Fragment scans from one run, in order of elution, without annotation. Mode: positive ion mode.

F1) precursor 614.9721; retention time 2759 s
133.045;10.5
221.148;21.2
265.090;5.0
273.954;12.5
295.761;11.0
309.235;4.6
319.754;16.9
341.904;32.4
353.267;4.7
357.289;12.4
363.925;24.7
385.829;12.7
419.231;4.1
480.938;10.2
494.275;12.5
494.929;7.7
503.024;100.0
504.060;7.5
571.136;19.5
577.345;4.0
592.987;16.2
597.752;4.5

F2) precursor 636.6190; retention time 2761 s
229.758;5.9
251.864;11.1
265.154;5.2
273.802;11.2
295.824;10.8
317.896;5.0
339.307;6.1
376.776;5.8
383.315;5.1
399.019;8.6
420.892;6.8
494.662;6.5
503.092;60.3
504.067;8.0
574.898;3.8
583.953;7.5
584.696;6.9
606.211;7.7
608.581;3.8
619.250;4.3
627.988;100.0
628.693;58.3

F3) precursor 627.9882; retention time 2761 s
221.151;22.0
229.969;21.1
251.827;27.7
273.698;23.2
317.766;11.8
339.412;13.3
353.201;6.6
354.776;27.8
376.661;12.2
383.299;16.6
398.830;6.3
449.549;8.5
450.470;6.4
480.993;11.3
494.483;34.4
502.819;100.0
503.464;46.9
504.368;6.1
584.152;15.1
606.050;25.7
606.773;12.7
608.269;11.0

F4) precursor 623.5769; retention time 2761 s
177.168;5.1
251.926;5.1
273.789;7.9
295.738;5.1
313.357;4.4
319.998;3.6
342.037;7.5
357.285;4.5
364.044;8.6
385.865;6.3
407.764;4.2
494.336;3.9
502.859;22.4
503.607;18.6
571.327;8.2
592.961;4.5
593.660;4.2
604.743;3.2
605.666;4.0
606.673;7.5
615.188;100.0
616.156;6.4

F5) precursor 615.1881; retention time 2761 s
133.136;9.9
177.127;12.5
199.146;9.6
207.834;8.5
221.283;28.3
243.174;11.9
265.209;6.5
273.836;19.0
309.288;9.8
313.374;9.5
319.912;16.7
341.958;32.4
357.377;14.6
363.935;19.4
385.803;13.9
459.055;6.5
480.679;8.7
494.491;13.6
503.007;100.0
504.079;6.6
570.960;26.1
593.126;28.4

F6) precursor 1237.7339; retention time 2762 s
295.361;25.6
309.320;31.3
339.302;27.0
397.478;100.0
443.470;24.3
485.341;37.2
529.552;57.5
559.304;61.1
573.484;37.2
617.584;83.0
705.384;27.0
706.384;39.1
881.591;42.4
911.413;28.0
988.026;50.9
988.715;78.4
1043.716;68.1
1061.486;24.2
1105.616;30.8
1149.792;95.3
1193.999;46.6
1195.017;31.7

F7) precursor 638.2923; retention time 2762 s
177.155;2.7
221.231;2.2
229.745;3.6
251.771;3.7
273.861;2.7
295.712;3.0
317.771;2.7
377.028;3.2
398.754;2.8
494.111;2.4
503.143;20.5
504.113;3.5
584.078;2.6
606.303;2.4
619.593;2.5
627.994;100.0
628.800;90.7
630.337;2.0

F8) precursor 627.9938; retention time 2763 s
199.157;13.2
221.181;22.3
243.136;6.4
251.799;23.3
265.163;7.8
273.856;14.6
309.335;8.1
339.227;7.1
353.188;7.3
354.847;23.6
376.912;27.4
383.412;8.9
398.694;11.5
399.490;8.2
459.010;5.8
481.054;5.9
494.605;18.2
503.045;100.0
562.186;5.8
584.169;22.1
606.256;18.6
608.493;7.3

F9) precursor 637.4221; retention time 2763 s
177.136;2.5
221.160;2.6
229.839;3.5
265.303;2.3
273.747;3.2
317.788;2.3
339.357;2.9
376.930;3.1
383.191;2.3
398.958;4.4
420.826;2.2
503.134;22.9
504.108;3.7
584.206;4.7
606.266;3.3
619.637;2.9
627.187;2.7
628.197;100.0
629.184;17.4

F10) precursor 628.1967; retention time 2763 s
133.164;7.0
177.169;10.6
199.242;10.6
221.109;16.3
243.203;7.8
251.732;23.8
265.125;11.4
295.863;12.4
309.170;7.3
339.355;8.8
354.986;16.2
376.930;18.8
383.300;7.9
399.075;13.5
494.257;17.4
494.981;8.4
502.847;100.0
503.533;47.3
562.093;7.4
584.193;24.9
606.056;11.6
608.537;8.0

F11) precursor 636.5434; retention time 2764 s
133.124;3.5
177.112;3.6
221.215;5.0
229.836;5.4
251.895;7.7
273.737;10.4
295.935;8.4
339.331;5.3
355.008;5.7
376.795;4.0
383.428;5.9
398.956;7.1
420.853;3.9
494.660;5.3
503.119;45.4
503.996;5.2
584.272;8.9
605.903;5.3
606.717;6.1
619.712;3.8
628.139;100.0
629.149;10.4

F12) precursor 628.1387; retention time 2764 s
177.168;10.0
199.208;7.7
229.884;9.0
243.174;5.7
265.312;10.8
273.801;11.5
282.293;6.1
294.881;5.5
295.750;8.7
309.299;6.2
317.696;6.5
339.219;7.0
353.279;6.0
354.795;14.6
376.872;9.7
383.227;9.4
398.848;5.3
494.457;13.0
503.000;100.0
550.658;5.6
584.056;9.8
606.107;11.2

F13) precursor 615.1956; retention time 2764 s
177.163;18.8
207.833;7.4
221.113;19.6
243.267;9.0
251.772;24.1
265.309;11.9
274.337;6.0
313.329;17.6
319.831;13.2
341.918;21.5
357.305;22.3
363.810;26.6
385.984;24.0
407.782;17.2
436.459;5.0
458.976;6.3
481.049;13.6
494.319;21.9
495.011;12.7
503.051;100.0
571.148;17.9
593.153;29.3

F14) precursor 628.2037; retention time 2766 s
133.159;7.6
177.146;14.4
221.142;16.7
229.784;18.3
243.237;6.5
251.726;18.2
265.334;12.5
273.743;19.6
282.351;7.1
283.289;7.4
309.201;7.6
339.350;11.6
354.904;17.9
376.928;20.8
383.374;7.9
398.963;9.2
494.260;13.0
495.013;6.3
503.024;100.0
584.187;15.3
606.176;20.5
608.366;8.0

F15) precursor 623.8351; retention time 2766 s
133.106;3.5
177.139;4.3
221.215;4.6
229.795;4.3
265.234;2.9
273.832;5.6
313.310;4.2
319.989;3.5
341.743;6.0
357.164;5.9
364.011;8.2
385.778;5.8
407.906;5.0
503.148;33.2
504.099;5.5
562.134;2.8
571.159;7.9
593.263;7.6
605.210;3.1
606.370;7.3
614.996;100.0
615.728;54.2

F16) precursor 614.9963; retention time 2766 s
133.146;16.2
177.078;15.0
199.227;8.6
221.198;23.3
229.783;10.4
243.252;8.0
265.282;11.4
273.710;14.7
295.838;9.7
309.293;9.0
313.291;9.7
319.776;10.2
341.761;28.1
357.359;17.5
363.967;32.2
385.662;11.9
494.424;10.8
503.020;100.0
570.954;20.8
571.696;8.4
593.022;16.2
593.794;5.9

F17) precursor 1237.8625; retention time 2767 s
265.283;38.8
383.369;50.2
397.369;49.0
441.433;35.9
485.494;37.8
489.539;27.6
573.369;77.5
617.589;35.9
661.389;36.0
705.545;27.5
735.379;34.0
749.455;60.7
752.139;25.6
797.689;30.9
837.423;32.9
900.391;26.5
973.820;24.7
987.615;100.0
1061.880;32.8
1062.767;25.0
1149.829;71.0
1193.825;34.6

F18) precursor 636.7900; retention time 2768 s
133.146;2.4
177.149;3.2
221.248;4.4
229.746;4.0
251.789;4.3
265.174;2.3
295.800;3.6
354.937;5.8
376.770;3.2
383.389;4.4
398.849;5.1
494.173;3.4
502.892;19.6
503.613;15.8
583.992;4.1
584.762;3.9
605.969;3.5
606.754;4.3
619.707;4.3
627.101;3.7
628.223;100.0
629.213;8.9

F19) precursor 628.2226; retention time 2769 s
133.160;11.3
177.169;10.0
199.191;10.3
207.925;11.6
221.193;19.8
251.719;31.2
265.167;6.4
273.869;20.0
295.698;7.8
309.200;7.5
354.891;15.2
376.782;11.6
398.903;10.0
449.802;6.1
458.791;6.0
494.270;30.2
495.053;11.2
502.852;100.0
503.667;40.9
583.924;17.5
606.061;14.3
608.469;6.2

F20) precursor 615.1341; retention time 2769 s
133.161;12.4
207.783;6.5
221.180;18.2
229.821;21.8
243.202;8.6
265.305;7.4
295.843;10.5
309.182;7.3
313.273;12.5
319.831;17.1
341.839;30.1
353.063;5.9
357.321;17.3
363.928;28.0
385.798;19.1
407.768;7.6
503.083;100.0
524.539;4.8
571.070;25.7
591.396;6.7
592.968;20.4
593.614;6.4

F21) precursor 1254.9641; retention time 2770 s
265.244;3.0
309.274;3.9
353.258;3.1
383.418;4.2
397.380;4.3
441.356;3.4
485.481;2.7
529.444;4.0
573.381;4.1
617.523;2.6
661.338;2.8
705.346;3.1
735.367;2.6
749.481;2.9
837.591;2.6
1193.941;2.8
1194.978;2.6
1235.810;6.5
1236.984;8.9
1237.923;100.0
1238.943;47.9
1253.015;10.4

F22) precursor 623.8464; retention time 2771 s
177.120;4.0
221.261;3.7
229.856;4.1
295.878;4.9
313.295;2.9
319.952;4.3
342.038;6.9
357.299;3.9
363.949;7.4
385.788;8.5
407.714;3.7
494.480;3.1
503.040;29.9
504.063;7.0
562.094;3.4
570.976;5.0
571.649;4.4
593.259;7.1
606.199;4.2
607.331;3.3
615.077;100.0
615.716;36.5

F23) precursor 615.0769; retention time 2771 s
133.171;10.6
199.149;9.8
221.206;22.3
243.238;6.9
265.110;8.2
273.741;16.7
309.361;5.1
313.341;14.5
317.784;5.6
319.718;14.5
341.789;34.9
353.335;5.2
357.291;16.9
363.879;16.4
385.686;8.3
480.663;10.1
494.403;12.2
503.022;100.0
504.170;5.8
571.189;34.2
591.433;5.0
592.955;14.9

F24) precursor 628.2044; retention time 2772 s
133.174;8.1
177.101;10.7
199.239;10.4
221.225;9.9
229.834;15.6
243.095;4.2
265.243;8.5
273.844;14.6
295.681;6.4
353.317;4.5
354.801;13.6
361.852;3.8
377.062;9.9
398.885;4.1
494.333;13.0
495.021;4.1
503.078;100.0
559.469;4.5
564.578;4.2
583.947;9.9
584.606;3.7
606.169;7.1

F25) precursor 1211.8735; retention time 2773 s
265.174;25.9
309.294;31.5
353.370;53.3
357.138;54.1
397.378;54.6
485.359;51.1
489.691;34.2
513.364;35.0
573.515;26.9
617.473;64.2
621.263;43.9
661.333;34.5
753.599;45.8
797.993;30.8
973.804;24.4
987.702;70.3
991.954;43.4
1017.762;32.6
1079.704;34.3
1123.842;100.0
1124.797;33.5
1167.820;28.9

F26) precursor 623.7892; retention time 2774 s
177.198;3.4
221.053;2.7
229.791;2.8
251.835;4.1
273.869;4.7
295.765;4.5
313.390;3.2
317.771;2.8
341.929;7.1
357.348;4.0
363.788;4.8
386.019;6.1
407.950;4.2
494.255;2.3
502.964;16.5
503.610;13.0
571.252;5.6
593.328;5.3
605.196;2.4
606.311;3.6
615.149;100.0
616.253;6.2

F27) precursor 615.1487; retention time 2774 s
177.141;13.8
199.139;7.1
221.179;15.3
229.765;17.8
243.280;6.9
251.735;22.1
265.160;9.9
273.796;9.7
282.256;5.7
309.344;5.7
313.329;10.6
319.895;14.4
341.747;37.8
357.239;15.9
363.833;21.4
385.893;7.1
450.113;5.6
480.759;8.3
494.540;18.5
503.036;100.0
571.027;14.1
593.120;26.1

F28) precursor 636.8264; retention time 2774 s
133.072;2.9
177.162;2.8
221.261;4.8
251.799;6.5
265.174;3.1
273.709;3.9
355.009;4.0
376.725;3.7
383.363;3.5
398.839;4.7
442.865;3.3
494.575;3.4
502.908;26.2
583.971;4.4
584.730;4.1
606.277;5.3
619.311;4.0
620.283;3.2
625.660;3.9
627.554;11.2
628.257;100.0
629.311;9.5

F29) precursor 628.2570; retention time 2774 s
177.139;15.1
207.759;8.7
221.261;17.9
229.771;17.1
265.196;10.3
273.826;22.8
282.340;4.8
317.852;6.4
339.282;12.5
354.703;10.1
355.383;5.7
377.332;7.1
383.222;6.8
398.775;9.4
419.999;6.0
442.744;5.1
494.598;16.1
503.080;100.0
503.978;11.4
583.886;13.8
606.066;10.5
608.548;5.9

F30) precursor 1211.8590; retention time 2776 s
309.310;30.0
313.748;52.2
397.353;28.0
441.455;54.7
485.293;37.5
489.323;25.7
529.416;35.6
573.342;42.7
617.499;68.8
618.404;25.9
661.597;26.6
705.416;39.7
709.047;30.3
749.602;47.3
772.991;36.4
837.786;44.0
838.910;24.4
987.593;100.0
991.854;25.7
1123.737;55.1
1167.845;52.2
1168.949;65.1

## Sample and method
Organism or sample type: Halalkaliarchaeum desulfuricum
Instrument: LTQ XL
Material: archaeal biomass lipid extract
Setting: hypersaline lake isolate
Data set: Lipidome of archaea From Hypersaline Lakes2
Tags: amylolytic natronoarchaea, sulfur-respiring haloarchaea, hypersaline lakes, lipids, archaea
